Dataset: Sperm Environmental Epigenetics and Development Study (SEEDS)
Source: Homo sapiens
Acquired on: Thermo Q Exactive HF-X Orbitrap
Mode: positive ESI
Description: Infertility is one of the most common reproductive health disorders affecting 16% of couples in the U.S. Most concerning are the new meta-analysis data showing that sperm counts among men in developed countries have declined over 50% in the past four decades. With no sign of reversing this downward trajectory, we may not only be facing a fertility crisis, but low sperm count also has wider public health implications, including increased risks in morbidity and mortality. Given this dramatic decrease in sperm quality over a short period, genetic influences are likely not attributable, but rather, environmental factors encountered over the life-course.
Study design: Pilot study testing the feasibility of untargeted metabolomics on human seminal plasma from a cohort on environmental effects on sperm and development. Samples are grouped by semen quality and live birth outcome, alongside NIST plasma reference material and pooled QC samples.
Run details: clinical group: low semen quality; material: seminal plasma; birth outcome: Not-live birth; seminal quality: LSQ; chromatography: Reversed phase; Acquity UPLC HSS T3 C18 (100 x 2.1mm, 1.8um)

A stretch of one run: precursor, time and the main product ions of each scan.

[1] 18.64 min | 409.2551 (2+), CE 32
**dominant** 478.3296	340.1810	86.0966
**intermediate** 479.3326	163.0156	125.0008	184.0737	504.3393	190.0043	358.1931	419.2566	341.1845	171.9951	189.0090	338.1760	478.4832	186.0104	181.0257
**minor** 174.9910	155.9621	204.0196	339.1826

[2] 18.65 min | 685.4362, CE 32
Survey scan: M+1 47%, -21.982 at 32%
**dominant** 685.4325
**minor** 302.7813	317.2092

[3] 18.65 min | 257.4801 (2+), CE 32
**dominant** 210.9716	196.9562	180.9614	202.8855	194.9759	125.0273	218.8822	217.8814	224.9884
**intermediate** 227.4540	80.9477	219.8802	166.9456	203.8809	214.9643	197.9568	243.0035	227.9523	182.9425	243.0605	229.9583	200.8925

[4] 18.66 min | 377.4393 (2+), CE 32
**dominant** 349.4080	349.9066	340.4047
**intermediate** 278.9434	356.4179	358.4101	296.9529	340.9043	328.3992	337.4084	348.9116	321.3746	260.9326	316.9563	346.9192	321.8788	347.4116	298.9485	281.3649	356.9177	90.9776	202.8728

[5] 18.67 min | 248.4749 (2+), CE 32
**dominant** 227.4518	188.0230	159.0656	220.4447	146.9742	236.4564	227.9515	189.0072	229.4494	289.9209	147.9911
**intermediate** 234.0303	99.0435	233.1536	115.0756	217.0124	96.9381	186.0061	188.0933	218.8693	202.0361	208.8831

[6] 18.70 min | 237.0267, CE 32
**dominant** 108.9593	223.0638	106.9437
**intermediate** 71.0492	222.9541	191.0189	76.9330	209.0333	207.0679	73.0469	122.9752	148.9716	120.9602	150.9899	126.9705	161.0095	93.9347	204.9989	160.9740	94.9427	107.0511	116.9834

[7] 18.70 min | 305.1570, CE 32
**dominant** 305.1580	220.8839	218.8683	202.8735
**intermediate** 201.8659	290.9612	67.9350	219.8745	203.8800	242.9047	234.8996	51.9403	216.8907	230.8664	221.8840	84.9375
**minor** 184.8621	217.8560	102.9481	272.9498	200.8572	276.8506

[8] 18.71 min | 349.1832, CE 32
**dominant** 349.1828
**intermediate** 320.9598	272.9831	302.9455	200.8789	218.8918	216.8753
**minor** 139.0153	201.8859	80.9479	284.9354	189.0017	220.8870	199.8729	338.9718	82.9438	302.7568	336.7566	268.9918	315.1945	64.9776

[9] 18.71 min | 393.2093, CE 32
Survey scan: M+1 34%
**dominant** 393.2072
**minor** 349.4067	149.0604	266.9828	267.9810	95.0402

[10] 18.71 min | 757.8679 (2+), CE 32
**dominant** 184.0735
**intermediate** 598.8933	757.8697	612.9017	916.8464	594.8997	439.9194	146.9818	596.8917
**minor** 599.8881	125.0003	698.5026	405.8704

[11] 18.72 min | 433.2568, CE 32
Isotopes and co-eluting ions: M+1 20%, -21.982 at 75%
**dominant** 433.2574
**minor** 80.9477	404.9181	90.9765	184.0742	310.9332	202.8712	158.9646	401.6877	429.4111	257.1209	54.0450

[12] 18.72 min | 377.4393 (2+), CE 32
**dominant** 349.4080	349.9106	340.4014
**intermediate** 356.4164	358.4147	296.9498	340.9041	316.9593	328.4030	90.9774	321.3814	278.9437	346.9192	356.9212	298.9522	347.4125	328.9036	348.9154	302.8055	358.9143	331.4064	202.8741

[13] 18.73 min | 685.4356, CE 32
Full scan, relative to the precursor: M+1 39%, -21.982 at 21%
**dominant** 685.4336
**minor** 264.2690	204.0875	144.0653	280.0004	126.0544	186.0757	245.2597	184.0774	138.0530	80.9472	51.9268

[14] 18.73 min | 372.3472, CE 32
**dominant** 283.2632	372.3491
**intermediate** 323.9528	340.1813	305.9427	203.8725	311.9335	219.8694	221.8834	324.9498	202.8734	220.8819	329.9449	302.8023	218.8653	90.9763	325.9457	100.1115	80.9479
**minor** 344.8439	306.9423	204.8755

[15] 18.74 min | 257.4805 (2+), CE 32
**dominant** 210.9720	180.9611	196.9566	202.8863	125.0264	194.9771	218.8832	217.8832
**intermediate** 224.9868	227.4532	182.9406	80.9478	236.4599	242.9990	220.4451	219.8831	197.9590	199.8734	203.8826	146.9752	200.8972	214.9654

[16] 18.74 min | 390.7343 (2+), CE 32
**dominant** 149.0237	282.9366	376.9220	300.9447
**intermediate** 144.9958	167.0354	497.1708	84.9381	206.8691	264.9265	190.8737	266.9823	117.3186	71.0859	57.0697	69.0706	173.2528	208.8853	241.0652	78.5083	63.2997	92.5976

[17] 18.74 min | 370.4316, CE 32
**dominant** 322.9524	304.9419	202.8733	311.2950	310.9322	220.8843	218.8677
**intermediate** 342.4044	342.8836	292.9240	324.9482	328.9423	336.9658	286.9318	201.8669	341.8929	335.3944	230.8688	340.9634	322.8711	349.4130	80.9470

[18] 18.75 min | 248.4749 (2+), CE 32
**dominant** 227.4512	188.0222	159.0652	220.4441	236.4573	227.9538	146.9747
**intermediate** 147.9910	289.9187	234.0309	186.0061	233.1538	189.0069	236.9577	235.0186	220.9480	229.4512	99.0451	128.9639	203.0255	202.0363	115.0755

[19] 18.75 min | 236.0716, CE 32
**dominant** 107.9617	174.0061	176.0221	125.9712
**intermediate** 108.9597	175.9966	106.9628	51.9402	83.9298	208.0498	207.9671	127.9682	130.9434	106.9438	221.9545	105.0337	193.9990	189.9566	221.9956	121.9776	119.9514	222.0325

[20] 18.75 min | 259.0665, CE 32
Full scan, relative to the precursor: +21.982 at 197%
**dominant** 215.0402	245.0508
**intermediate** 185.0298	218.8680	219.8762	197.0292	167.0189	201.8652	201.0252	227.0542	67.9354	231.0379	220.8815	183.0157	213.0258	51.9405
**minor** 203.8817	102.9482

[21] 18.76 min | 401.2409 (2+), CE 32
**dominant** 216.9550	311.2949	260.1105	215.9557	603.5256	57.0701
**intermediate** 312.2940	71.0859	196.9298	476.1759	95.0850	214.9376	81.0697	365.3952	83.0853	213.9422	69.0696	97.1005	80.9477	93.0706	121.0996	135.1160

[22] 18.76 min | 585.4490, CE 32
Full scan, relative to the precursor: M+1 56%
**dominant** 585.4497
**intermediate** 552.4517	279.2705	243.1372	511.3859
**minor** 135.1167	95.0855	67.0545	121.1016	567.4355	529.3766	65.0460	510.3618	80.9489	107.0852

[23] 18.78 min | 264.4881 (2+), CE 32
**dominant** 227.4515	234.4594	236.4571	227.9523
**intermediate** 220.4437	236.9568	146.9743	289.9172	234.9603	243.4653	96.9375	229.4476	128.9631	220.9456	218.4468	209.8795	241.8610	74.9377	210.8815	203.8813	57.9351
**minor** 243.9662

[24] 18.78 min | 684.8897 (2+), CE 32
**dominant** 264.2684	204.0864	186.0761	126.0551	138.0550
**intermediate** 144.0657	279.0029	279.9987	265.2721	168.0647	604.6016	333.0237	261.0035	381.0349	1002.6265	382.0334	321.0233	1003.6552	260.0056	282.2800	252.2683	332.0265

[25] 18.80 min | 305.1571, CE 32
**dominant** 305.1578	220.8839	218.8680	202.8733
**intermediate** 219.8754	290.9631	201.8657	67.9350	203.8795	234.9001	51.9403	242.9051	216.8894	221.8845	230.8658	84.9376
**minor** 232.8837	217.8560	276.8513	102.9483	272.9521	200.8574

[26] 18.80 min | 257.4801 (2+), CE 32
**dominant** 210.9729	196.9566	180.9614	202.8851	194.9775	125.0272	218.8831	217.8845	224.9873
**intermediate** 227.4538	243.0000	219.8828	80.9478	203.8837	197.9591	182.9407	214.9677	200.8970	166.9464	51.9406	146.9754	216.8797

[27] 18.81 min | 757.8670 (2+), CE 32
**dominant** 184.0735	598.8906	264.2679	757.8638	265.2718
**intermediate** 612.8983	594.8991	439.9142	599.8897	739.6249	916.8350	596.8956	577.5699	405.8720	917.8365	435.9202	453.9398	374.7286	584.9101	302.8010	771.8660	437.9188

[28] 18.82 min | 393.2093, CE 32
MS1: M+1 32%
**dominant** 393.2071
**minor** 149.0590	353.1738	266.9864	205.1621	365.9087	302.7676

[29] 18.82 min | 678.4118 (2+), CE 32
**dominant** 1333.8297	314.2770	313.2734	1334.8298
**intermediate** 968.6985	365.2643	364.2628	969.7058	388.1174	806.6598	315.2839	366.2687	663.8251	274.2669	176.0966	173.5471

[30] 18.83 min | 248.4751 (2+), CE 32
**dominant** 227.4517	188.0229	159.0652	236.4580	234.0302	227.9538	146.9729	147.9907	220.4468
**intermediate** 229.4503	186.0069	189.0068	289.9180	233.1528	96.9379	236.9579	115.0751	99.0442	217.0093	216.0182	128.9647	302.7876

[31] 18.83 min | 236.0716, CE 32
**dominant** 107.9616	174.0060	176.0221	125.9718
**intermediate** 108.9591	221.9519	175.9968	51.9403	106.9639	105.0337	208.0462	207.9673	106.9435	189.9567	104.9481	193.9979	83.9298	130.9436	127.9682	222.0277	121.9778	119.9508

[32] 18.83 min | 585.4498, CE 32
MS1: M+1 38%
**dominant** 585.4502
**intermediate** 529.3890
**minor** 552.4442	243.1353	65.0458	80.9483	222.2399	54.0738

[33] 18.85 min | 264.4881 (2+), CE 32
**dominant** 227.4516	234.4594	236.4570	227.9520
**intermediate** 220.4441	243.4653	146.9745	234.9615	289.9174	236.9568	229.4496	96.9377	128.9641	74.9377	218.4484	220.9455	243.9681	210.8824	209.8767	135.9695
**minor** 225.4538	241.8597

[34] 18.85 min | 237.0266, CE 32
**dominant** 108.9594	223.0638	106.9439
**intermediate** 71.0493	222.9531	191.0194	150.9899	209.0307	122.9750	120.9603	93.9357	76.9333	73.0470	148.9727	207.0676	126.9698	204.9994	94.9426	161.0093	160.9744	189.0054	146.9940

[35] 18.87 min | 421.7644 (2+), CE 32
**dominant** 506.3594	341.2653	86.0963	80.9476	338.1651	279.9855	184.0716
**intermediate** 379.9659	507.3692	335.1676	337.1683	125.0022	308.6874	286.2134	179.8142

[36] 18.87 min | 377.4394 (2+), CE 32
**dominant** 349.4086	349.9076	340.4051
**intermediate** 356.4156	358.4178	296.9513	328.4026	340.9058	278.9435	348.9145	328.9053	218.8683	316.9550	90.9768	202.8755	358.9167	314.9625	321.3805	347.4123	346.9201	308.9751	312.3721

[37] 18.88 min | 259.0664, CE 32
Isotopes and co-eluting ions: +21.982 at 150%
**dominant** 215.0401	245.0505	185.0298
**intermediate** 219.8761	218.8677	197.0294	201.8647	167.0181	227.0483	201.0237	231.0395	203.8824	67.9352	220.8835	213.0284	183.0155
**minor** 51.9405	82.9444

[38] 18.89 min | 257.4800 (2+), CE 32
**dominant** 210.9717	180.9614	196.9561	125.0266	202.8846	218.8812	194.9781	224.9877
**intermediate** 217.8820	80.9479	227.4549	219.8825	67.9350	242.9986	199.8750	197.9566	146.9745	166.9453	203.8815	200.8954	211.9776	51.9403

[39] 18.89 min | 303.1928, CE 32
**dominant** 218.8900	274.9084	216.8737	244.8896	303.1890	200.8781	275.8488	232.8947
**intermediate** 256.8950	257.8410	217.8822	199.8734	274.8499	288.9706	230.8777	260.8863	226.8793	240.9074	256.8426	231.8730	202.8843	186.8835

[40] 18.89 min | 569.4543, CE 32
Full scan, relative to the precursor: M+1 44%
**dominant** 80.9480	90.9777	513.3893	96.0997

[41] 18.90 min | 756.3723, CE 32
**dominant** 236.2382	264.2681
**intermediate** 146.9823	576.5778	224.2416	80.9487	161.9562	486.4056

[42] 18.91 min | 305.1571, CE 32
**dominant** 305.1580	220.8840	218.8682	202.8735
**intermediate** 290.9623	219.8754	201.8661	67.9351	203.8802	234.8996	51.9404	242.9050	216.8906	221.8848	230.8656	84.9376	217.8558
**minor** 232.8838	276.8527	277.8519	272.9529	102.9481

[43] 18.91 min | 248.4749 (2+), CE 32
**dominant** 227.4517	188.0213	220.4435	159.0649	236.4563	146.9746	147.9912
**intermediate** 234.0295	227.9528	96.9378	289.9206	229.4492	233.1548	186.0065	189.0076	208.8844	99.0449	236.9584	220.9477	187.9863	217.0121	128.9640

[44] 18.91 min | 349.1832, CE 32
**dominant** 349.1827
**intermediate** 320.9592	272.9813	200.8783	302.9466	218.8896
**minor** 216.8745	80.9477	139.0158	214.8955	199.8739	232.9053	217.8817	201.8830	182.8669	196.9720

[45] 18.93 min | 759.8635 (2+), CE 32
**dominant** 184.0735
**intermediate** 598.8915	439.9149	340.1819	599.8892	495.2151	757.8593	242.9715
**minor** 636.4574	596.8994	125.0008	254.9705

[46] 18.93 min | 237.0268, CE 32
**dominant** 108.9594	106.9437	223.0637
**intermediate** 71.0491	191.0196	222.9541	209.0334	150.9903	94.9435	120.9598	76.9330	207.0702	122.9743	148.9734	93.9359	126.9701	73.0470	205.0021	160.9733	189.0048	161.0096	177.0029

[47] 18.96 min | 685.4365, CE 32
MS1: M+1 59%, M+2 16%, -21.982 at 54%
**dominant** 685.4352
**minor** 266.2847	670.4013	267.2873	184.0746	357.4236	558.2285	197.0206

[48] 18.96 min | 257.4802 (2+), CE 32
**dominant** 210.9717	180.9609	196.9568	202.8859	224.9874	125.0263	194.9762	218.8809	217.8843
**intermediate** 227.4534	166.9464	242.9981	219.8817	67.9346	203.8841	220.8904	216.8757	214.9668	80.9477	199.8748	140.0689	182.9420

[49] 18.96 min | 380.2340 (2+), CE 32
**dominant** 260.1114	100.1119	57.0702
**intermediate** 71.0859	476.1722	260.6132	495.2145	229.9382	494.2118	216.9551	242.9730	254.9712	95.0855	121.1007	228.9424	85.1017	340.1819	259.6081	69.0702	189.5344	217.0375	107.0864

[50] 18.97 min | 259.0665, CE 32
**dominant** 245.0509	215.0403
**intermediate** 185.0293	218.8678	219.8754	197.0303	167.0183	201.8639	201.0233	227.0442	67.9350	203.8810	231.0342	228.9417	220.8827
**minor** 226.9394	212.9708

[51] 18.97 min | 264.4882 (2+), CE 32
**dominant** 227.4518	234.4595	236.4570	227.9520
**intermediate** 220.4440	146.9743	234.9602	236.9568	243.4646	289.9174	229.4498	96.9380	128.9643	218.4476	220.9440	209.8776	210.8782	241.8601	74.9376	226.9574
**minor** 208.8835	106.9594

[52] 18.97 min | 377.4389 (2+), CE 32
**dominant** 349.4077	349.9074	340.4019
**intermediate** 356.4117	296.9525	358.4091	340.9034	328.4001	358.9156	321.3745	316.9604	278.9414	348.9098	331.3981	90.9766	356.9189	202.8746	314.9675	347.4060	80.9477	298.9502	331.1771

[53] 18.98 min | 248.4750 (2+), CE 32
**dominant** 227.4511	159.0648	188.0225	220.4445	236.4560	146.9744	147.9921	227.9509	234.0285
**intermediate** 189.0081	289.9197	229.4506	233.1533	99.0440	235.0258	236.9597	216.0206	220.0440	234.4591	217.0103	96.9377	203.8798

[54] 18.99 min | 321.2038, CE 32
**dominant** 206.8890	306.9403	222.8835	204.8728	188.8786	220.8711
**intermediate** 288.9305	221.8801	84.9378	202.8804	72.9370	70.9420	205.8810	203.8726	246.8847	232.8690	218.8827	307.9418	163.0063	189.8870	102.9482	200.8876

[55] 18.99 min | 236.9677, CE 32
**dominant** 108.9593	106.9438	223.0639
**intermediate** 71.0492	222.9544	191.0192	150.9914	122.9751	76.9331	207.0664	209.0332	205.0040	120.9603	126.9695	73.0471	148.9721	93.9360	161.0102	177.0046	94.9428	132.9780	189.0047

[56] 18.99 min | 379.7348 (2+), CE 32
**dominant** 100.1123	260.1135	57.0701	347.1674	259.1187
**intermediate** 302.7906	350.9077	71.0855	57.9351	365.9180	333.1784	172.0286	163.2329	476.1861	323.8154	497.3210	121.1007

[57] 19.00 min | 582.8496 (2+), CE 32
**dominant** 264.2688
**intermediate** 285.9630	265.2722	286.9608	411.7878	604.5974	236.9900	381.0327	279.0016	200.9693	85.0283	412.2907	97.0283	492.8109	493.3170	382.0301	91.0386	282.2774	766.6570	160.9729	423.2990	176.9683

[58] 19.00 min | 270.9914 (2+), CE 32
**dominant** 224.9505	218.8902	110.9572	214.9147	200.8981	242.9579	216.8814	198.8802	217.8849	238.9658	108.9411	199.8756
**intermediate** 201.8895	67.9346	234.4562	122.9566	124.9726	256.9798	202.8927	242.9069	80.9465	65.9400

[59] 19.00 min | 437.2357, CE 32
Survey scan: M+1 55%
**dominant** 437.2358
**minor** 203.8810	218.8696	184.0723	80.9476	302.7879

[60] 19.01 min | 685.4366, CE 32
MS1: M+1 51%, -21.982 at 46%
**dominant** 685.4359
**minor** 670.4213
